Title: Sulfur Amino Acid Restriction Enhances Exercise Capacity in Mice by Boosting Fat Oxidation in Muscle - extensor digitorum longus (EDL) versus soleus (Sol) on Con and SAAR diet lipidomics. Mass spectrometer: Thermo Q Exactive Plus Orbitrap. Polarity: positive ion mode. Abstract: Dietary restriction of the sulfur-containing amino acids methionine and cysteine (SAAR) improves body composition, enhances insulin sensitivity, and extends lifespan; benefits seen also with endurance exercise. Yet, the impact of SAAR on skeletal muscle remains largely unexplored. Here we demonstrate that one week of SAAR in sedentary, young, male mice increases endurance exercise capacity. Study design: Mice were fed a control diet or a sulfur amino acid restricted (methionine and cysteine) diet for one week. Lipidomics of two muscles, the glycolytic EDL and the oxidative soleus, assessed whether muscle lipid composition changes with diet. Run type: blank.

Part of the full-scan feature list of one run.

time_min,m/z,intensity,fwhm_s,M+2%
14.81,477.391,6.1e4,13,-
14.81,828.718,5.3e4,98,-
14.81,495.440,5.1e4,11,-
14.83,613.566,8.8e4,10,-
14.83,455.409,8.1e4,13,-
14.83,630.592,7.3e4,9,-
14.83,490.337,4.4e4,16,-
14.83,429.239,4.3e4,11,-
14.83,798.764,4.0e4,11,-
14.86,846.278,5.8e4,7,-
14.86,412.188,5.1e4,26,-
14.86,831.773,5.0e4,20,-
14.86,982.862,4.8e4,27,-
14.86,518.259,4.7e4,60,-
14.86,792.709,4.1e4,10,-
14.86,418.243,3.4e4,7,-
14.88,700.671,7.2e4,11,-
14.88,439.396,6.3e4,84,-
14.88,319.284,3.9e4,17,-
14.93,741.686,1.6e5,13,-
14.93,784.776,5.5e4,97,-
14.93,799.693,5.1e4,24,-
14.93,547.287,4.9e4,26,-
14.95,318.190,4.9e4,16,-
14.95,261.148,4.1e4,7,-
14.98,701.023,4.8e4,10,-
14.98,378.211,4.7e4,31,-
14.98,321.239,4.6e4,70,-
15.00,396.419,5.3e4,6,-
15.00,812.722,5.2e4,10,-
15.00,708.027,4.5e4,24,-
15.02,705.612,1.2e5,11,-
15.02,444.419,1.1e5,10,-
15.02,735.659,9.3e4,11,-
15.02,721.643,9.1e4,9,-
15.02,724.679,7.0e4,23,-
15.02,698.664,6.0e4,9,-
15.05,712.679,1.7e5,11,-
15.05,642.602,1.5e5,10,-
15.05,607.565,6.9e4,9,-
15.05,673.334,5.7e4,7,-
15.05,344.315,5.3e4,104,-
15.05,817.756,5.3e4,50,-
15.05,514.501,5.2e4,10,-
15.05,540.517,4.2e4,13,-
15.07,690.262,1.7e5,11,-
15.07,711.515,5.8e4,24,-
15.07,451.396,4.4e4,23,-
15.09,556.492,1.4e5,16,-
15.09,683.348,8.2e4,13,-
15.09,509.456,7.4e4,14,-
15.09,465.429,7.2e4,9,-
15.09,561.448,7.1e4,14,-
15.09,670.633,6.5e4,11,-
15.09,725.359,6.0e4,7,-
15.09,453.412,5.6e4,63,-
15.09,669.887,5.6e4,6,-
15.09,360.207,5.2e4,24,-
15.12,547.398,1.5e5,11,-
15.12,706.560,7.6e4,37,-
15.12,544.493,5.6e4,14,-
15.12,702.212,5.6e4,111,-
15.12,792.735,5.1e4,20,-
15.14,595.588,1.2e5,13,-
15.14,530.402,9.3e4,31,-
15.14,424.217,8.9e4,205,-
15.14,521.456,8.7e4,11,-
15.14,490.315,5.3e4,114,-
15.14,656.607,4.8e4,11,-
15.14,304.284,4.7e4,31,-
15.14,747.707,4.7e4,9,-
15.17,834.373,1.7e5,11,-
15.17,873.420,8.6e4,9,-
15.17,619.586,6.0e4,9,-
15.19,812.271,7.7e4,10,-
15.19,449.336,4.5e4,29,-
15.21,731.656,5.1e4,64,-
15.21,337.328,4.3e4,14,-
15.24,674.619,5.3e4,19,-
15.24,472.217,4.8e4,10,-
15.26,705.635,6.8e4,80,-
15.26,363.310,5.9e4,54,-
15.26,312.325,4.7e4,9,-
15.26,848.734,4.5e4,13,-
15.26,644.494,4.4e4,14,-
15.28,686.555,8.6e4,21,-
15.28,688.519,6.5e4,27,-
15.28,657.615,6.2e4,7,-
15.28,261.148,5.5e4,13,-
15.28,717.666,5.2e4,16,-
15.31,582.508,1.5e5,20,-
15.31,755.701,9.3e4,10,-
15.31,551.240,8.0e4,157,-
15.31,687.517,7.6e4,20,-
15.31,652.659,7.0e4,9,-
15.31,589.947,6.4e4,38,-
15.31,837.520,5.5e4,23,-
15.31,691.511,5.1e4,9,-
15.31,469.425,4.5e4,13,-
15.33,572.436,4.3e4,19,-
15.35,682.561,8.8e4,40,-
15.35,784.777,5.9e4,16,-
15.35,615.487,4.4e4,10,-
15.38,587.464,7.0e4,10,-
15.38,344.315,4.8e4,17,-
15.40,547.472,6.7e4,13,-
15.40,688.608,6.1e4,11,-
15.40,690.019,5.8e4,141,-
15.40,266.283,5.6e4,23,-
15.40,469.443,5.3e4,19,-
15.43,575.464,8.3e4,16,-
15.43,277.179,5.2e4,58,-
15.43,747.707,4.7e4,10,-
15.43,691.597,4.2e4,7,-
15.43,412.187,4.2e4,11,-
15.45,708.732,2.0e5,13,-
15.45,394.177,6.8e4,120,-
15.45,472.217,4.8e4,11,-
15.45,672.525,4.2e4,17,-
15.47,570.508,1.4e5,21,-
15.47,622.648,1.2e5,10,-
15.47,722.749,7.9e4,11,-
15.47,799.693,6.8e4,26,-
15.47,845.752,5.9e4,21,-
15.47,339.140,5.3e4,24,-
15.47,605.622,4.6e4,7,-
15.50,535.472,8.3e4,16,-
15.50,318.190,5.6e4,21,-
15.50,420.245,5.5e4,40,-
15.52,766.552,1.9e5,10,-
15.52,696.474,1.0e5,11,-
15.52,618.565,8.3e4,10,-
15.52,441.412,7.9e4,77,-
15.52,609.592,7.8e4,23,-
15.52,740.263,7.0e4,6,-
15.52,749.227,6.1e4,7,-
15.55,623.385,8.1e4,6,-
15.55,266.255,4.7e4,26,-
15.57,647.570,8.5e4,18,-
15.57,551.550,6.6e4,6,-
15.57,812.705,6.2e4,34,-
15.57,823.469,5.5e4,9,-
15.57,582.545,4.8e4,6,-
15.59,544.417,1.9e5,30,-
15.59,891.336,1.3e5,11,-
15.59,663.579,1.3e5,10,-
15.59,896.291,1.2e5,11,-
15.59,360.207,5.5e4,21,-
15.59,968.882,4.7e4,26,-
15.62,699.651,1.5e5,9,-
15.62,266.172,6.1e4,24,-
15.62,614.496,4.8e4,7,-
15.62,363.310,4.6e4,16,-
15.64,523.472,2.0e5,11,-
15.64,558.508,1.7e5,16,-
15.64,563.464,1.1e5,17,-
15.64,723.649,7.0e4,7,-
15.66,700.571,8.1e4,35,-
15.66,805.747,5.8e4,36,-
15.69,769.717,1.6e5,13,-
15.69,483.440,1.0e5,11,-
15.69,283.008,9.3e4,311,-
15.69,856.821,5.5e4,6,-
15.71,919.878,1.3e5,13,-
15.71,602.516,8.8e4,8,-
15.71,527.391,7.6e4,20,-
15.71,648.647,7.0e4,11,-
15.73,624.235,1.5e5,11,-
15.73,537.394,1.4e5,10,-
15.73,596.523,7.9e4,17,-
15.73,731.656,7.5e4,24,-
15.73,689.018,7.0e4,137,-
15.73,864.625,6.6e4,8,-
15.73,557.444,5.2e4,14,-
15.76,439.202,2.0e5,11,-
15.76,804.567,1.9e5,11,-
15.76,836.593,1.6e5,11,-
15.76,848.666,1.5e5,14,-
15.76,495.234,1.3e5,8,-
15.76,663.996,1.2e5,10,-
15.76,850.608,1.2e5,8,-
15.76,787.514,1.2e5,10,-
15.76,551.327,1.1e5,8,-
15.76,341.174,7.1e4,110,-
15.76,531.440,5.7e4,24,-
15.78,647.643,2.0e5,21,-
15.78,694.495,1.6e5,10,-
15.78,800.535,1.5e5,10,-
15.78,662.907,1.3e5,11,-
15.78,920.723,9.4e4,11,-
15.78,892.692,8.6e4,10,-
15.78,574.315,7.4e4,127,-
15.78,689.981,6.7e4,147,-
15.78,776.535,6.7e4,7,-
15.78,820.739,6.3e4,43,-
15.78,749.901,5.9e4,8,-
15.81,790.551,2.0e5,11,-
15.81,644.581,9.0e4,10,-
15.81,701.408,7.5e4,10,-
15.83,749.536,1.3e5,14,-
15.83,545.421,7.6e4,23,-
15.83,552.483,6.8e4,14,-
15.83,547.287,5.4e4,11,-
15.85,690.535,1.2e5,23,-
15.85,437.344,8.2e4,54,-
15.85,801.532,7.8e4,11,-
15.88,711.379,9.9e4,13,-
15.88,311.313,7.7e4,31,-
15.90,589.479,1.8e5,16,-
15.90,768.733,1.6e5,13,-
15.90,788.749,1.5e5,20,-
15.90,667.549,9.0e4,27,-
15.90,696.777,7.8e4,6,-
15.90,679.448,6.6e4,23,-
15.90,753.390,6.5e4,6,-
15.90,805.747,5.7e4,8,-
15.92,549.487,1.9e5,13,-
15.92,718.293,1.5e5,11,-
15.92,596.508,8.0e4,24,-
15.92,739.411,7.6e4,7,-
15.92,490.315,6.7e4,16,-
15.92,367.375,5.5e4,10,-
15.95,623.619,1.3e5,14,-
15.95,577.479,8.6e4,14,-
15.95,445.222,6.9e4,10,-
15.97,572.524,1.9e5,21,-
15.97,493.460,8.3e4,17,-
15.97,672.639,7.3e4,7,-
15.97,844.748,6.7e4,27,-
15.97,318.190,6.2e4,10,-
15.99,537.487,1.9e5,17,-
15.99,531.513,8.9e4,10,-
15.99,455.427,8.6e4,84,-
15.99,344.315,6.6e4,61,-
15.99,784.776,5.9e4,14,-
15.99,600.467,5.6e4,13,-
16.02,792.669,1.1e5,14,-
16.02,574.539,9.0e4,10,-
16.02,823.247,8.1e4,7,-
16.02,283.282,7.9e4,75,-
16.02,719.541,7.8e4,14,-
16.02,341.174,7.2e4,21,-
16.02,820.739,6.8e4,17,-
16.02,704.656,6.6e4,20,-
16.02,423.177,6.5e4,157,-
16.02,420.245,5.2e4,10,-
16.04,714.586,1.5e5,17,-
16.04,684.561,8.2e4,23,-
16.07,761.721,6.7e4,20,-
16.07,484.384,6.0e4,179,-
16.09,538.881,6.9e4,33,-
16.09,675.292,6.0e4,13,-
16.11,541.406,8.9e4,26,-
16.11,615.495,7.8e4,10,-
16.11,256.263,7.6e4,249,-
16.11,576.465,6.4e4,37,-
16.14,575.503,8.6e4,9,-
16.16,722.748,1.8e5,10,-
16.16,919.878,1.6e5,13,-
16.16,748.764,1.1e5,9,-
16.16,628.511,6.7e4,26,-
16.16,441.187,6.5e4,17,-
16.16,664.623,5.4e4,7,-
16.18,598.539,2.0e5,18,-
16.18,563.503,1.0e5,18,-
16.18,559.436,8.8e4,24,-
16.18,707.712,8.1e4,7,-
16.18,728.602,8.1e4,35,-
16.18,603.494,7.5e4,10,-
16.18,694.719,6.1e4,9,-
16.18,647.422,5.6e4,17,-
16.21,961.829,1.0e5,10,-
16.21,266.255,6.3e4,6,-
16.23,591.582,1.1e5,23,-
16.23,742.618,1.1e5,16,-
16.23,636.555,8.6e4,14,-
16.23,322.318,7.0e4,16,-
16.23,595.940,6.5e4,28,-
16.23,277.179,6.4e4,28,-
16.23,272.185,5.9e4,65,-
16.26,664.695,1.1e5,13,-
16.26,653.321,9.0e4,33,-
16.26,600.467,6.4e4,8,-
16.26,874.759,6.2e4,11,-
16.26,507.476,5.2e4,10,-
16.30,828.754,9.6e4,11,-
16.30,564.411,6.6e4,6,-
16.30,732.546,5.4e4,10,-
16.33,765.696,1.4e5,10,-
16.33,698.254,1.1e5,7,-
16.33,535.883,7.9e4,72,-
16.33,284.294,6.9e4,21,-
16.35,814.739,8.6e4,7,-
16.37,591.495,2.0e5,16,-
16.37,313.273,1.7e5,27,-
16.37,600.519,1.0e5,17,-
16.37,283.282,5.8e4,10,-
16.37,420.245,5.5e4,16,-
16.40,572.449,1.9e5,27,-
16.40,756.634,1.7e5,13,-
16.40,761.588,9.3e4,14,-
16.40,469.443,7.4e4,11,-
16.40,371.326,7.2e4,178,-
16.42,689.018,6.7e4,30,-
16.42,679.375,5.3e4,14,-
16.44,394.177,7.9e4,34,-
16.44,671.608,5.9e4,16,-
16.44,584.524,5.7e4,7,-
16.44,322.318,4.9e4,7,-
16.47,547.508,1.3e5,17,-
16.47,360.207,6.4e4,31,-
16.47,740.598,5.5e4,13,-
16.49,505.497,8.5e4,17,-
16.49,672.613,6.2e4,11,-
16.49,820.739,6.0e4,10,-
16.51,617.511,1.1e5,13,-
16.51,860.665,5.5e4,6,-
16.54,712.608,1.2e5,20,-
16.54,555.422,6.8e4,20,-
16.54,717.564,6.4e4,16,-
16.56,577.518,1.5e5,14,-
16.56,531.513,7.5e4,21,-
16.56,844.748,6.2e4,20,-
16.59,642.527,7.8e4,24,-
16.59,573.452,7.3e4,18,-
16.61,600.555,1.6e5,14,-
16.61,788.749,1.6e5,34,-
16.61,565.518,1.3e5,14,-
16.61,781.422,9.2e4,8,-
16.61,277.179,5.4e4,40,-
16.61,279.231,5.3e4,13,-
16.63,746.325,1.8e5,10,-
16.63,739.411,1.2e5,8,-
16.63,767.440,1.1e5,8,-
16.63,724.769,8.0e4,8,-
16.63,614.570,7.3e4,8,-
16.63,695.643,6.9e4,16,-
16.63,795.471,6.4e4,6,-
16.63,656.543,5.5e4,10,-
16.63,576.464,5.1e4,10,-
16.66,906.847,9.4e4,8,-
16.66,339.289,7.1e4,11,-
16.66,559.544,6.1e4,11,-
16.66,584.524,5.0e4,23,-
16.68,615.579,2.0e5,13,-
16.68,692.702,1.2e5,8,-
16.68,700.671,1.1e5,10,-
16.68,726.019,1.0e5,11,-
16.68,603.534,8.6e4,13,-
16.68,731.656,6.7e4,28,-
16.68,480.395,6.6e4,43,-
16.68,755.433,5.3e4,7,-
16.70,515.412,6.0e4,23,-
16.73,610.184,1.2e5,67,-
16.73,536.164,1.0e5,217,-
16.75,732.546,6.3e4,20,-
16.77,521.492,9.7e4,33,-
16.77,692.653,9.5e4,7,-
16.77,643.526,9.3e4,16,-
16.77,420.245,7.4e4,13,-
16.77,600.467,6.5e4,35,-
16.77,367.375,4.6e4,10,-
16.80,677.691,1.9e5,13,-
16.80,586.465,1.3e5,30,-
16.80,764.795,7.5e4,8,-
16.80,369.351,6.2e4,16,-
16.80,380.336,5.5e4,13,-
16.82,334.185,5.5e4,17,-
16.82,595.941,4.6e4,18,-
16.84,626.570,7.5e4,16,-
16.84,664.550,7.1e4,11,-
16.84,795.706,6.8e4,28,-
16.87,995.910,1.7e5,14,-
16.87,508.456,6.0e4,11,-
16.87,602.353,5.0e4,11,-
16.89,596.509,6.5e4,27,-
16.89,674.504,5.6e4,10,-
16.89,709.580,5.6e4,11,-
16.92,874.760,6.4e4,17,-
16.92,266.172,6.1e4,20,-
16.94,740.637,6.4e4,9,-
16.94,266.255,5.3e4,8,-
16.96,706.740,9.2e4,40,-
16.96,584.472,6.0e4,33,-
16.96,484.383,6.0e4,24,-
16.99,764.760,6.9e4,28,-
16.99,538.881,6.0e4,18,-
16.99,441.188,5.9e4,35,-
16.99,535.508,5.8e4,16,-
16.99,558.433,5.7e4,13,-
17.01,284.294,6.8e4,18,-
17.01,756.634,5.1e4,13,-
17.06,619.526,1.2e5,14,-
17.06,772.613,9.0e4,228,-
17.06,647.422,6.9e4,41,-
17.08,575.539,9.2e4,13,-
17.08,696.648,6.3e4,7,-
17.10,904.691,5.6e4,14,-
17.10,363.309,5.6e4,41,-
17.13,934.879,1.1e5,11,-
